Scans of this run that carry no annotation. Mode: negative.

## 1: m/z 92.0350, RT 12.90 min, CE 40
92.0351	100
61.0204	2
84.5670	2
85.2266	1
55.6907	1
54.0573	1

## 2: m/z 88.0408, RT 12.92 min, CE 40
88.0409	100
53.7933	1
58.6497	1
64.1950	1

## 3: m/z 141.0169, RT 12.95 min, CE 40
59.0137	100
60.0171	98
76.5374	2
50.3138	2
96.1444	1
70.8374	1
64.4627	1
58.5305	1

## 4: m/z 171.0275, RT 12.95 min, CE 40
89.0249	100

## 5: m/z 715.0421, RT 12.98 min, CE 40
141.0170	100
59.0136	25
223.0196	2

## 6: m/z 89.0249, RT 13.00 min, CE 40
89.0249	100
71.0136	2
52.4586	2
75.1247	2

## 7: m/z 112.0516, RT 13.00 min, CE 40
112.0516	100
68.0015	3

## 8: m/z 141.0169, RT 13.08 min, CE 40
59.0137	100
98.8869	1
108.9214	1
88.9148	1

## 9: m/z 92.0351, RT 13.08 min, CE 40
92.0351	100
74.0241	2
61.0203	2
90.0192	2
74.9827	2
69.9109	1
59.9821	1

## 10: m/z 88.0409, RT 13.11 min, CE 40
88.0408	100
57.8332	1
57.5117	1

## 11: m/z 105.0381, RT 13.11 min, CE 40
76.0397	100
61.0204	42
105.0382	38
60.0127	4
58.0287	3
63.0458	2

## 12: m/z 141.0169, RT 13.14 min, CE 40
60.0171	100
59.0137	98
80.9652	2
81.0786	2

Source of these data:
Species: Mus musculus
Instrument: Thermo Q Exactive Orbitrap
Study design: Mouse embryonic stem cell derived eye organoids were analysed by LC-MS/MS without isotopic labeling to document the natural abundance of isotopic carbons in metabolites. Three biologically independent samples were collected with no treatment.
Preparation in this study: Organoids washed in PBS, flash-frozen; extracted with 80% methanol and freeze-thaw, speedvac dried, resuspended in 80% acetonitrile; HILIC (XBridge BEH Amide) Q Exactive Orbitrap, polarity switching, m/z 60-900, data-dependent MS2.
Material: embryonic stem cell derived eye organoids
Extract: 80% methanol
Genotype: wild type
Strain: Rx-GFP knock-in EB5 embryonic stem cell line
Treatment: none (no isotopic labeling)
Study: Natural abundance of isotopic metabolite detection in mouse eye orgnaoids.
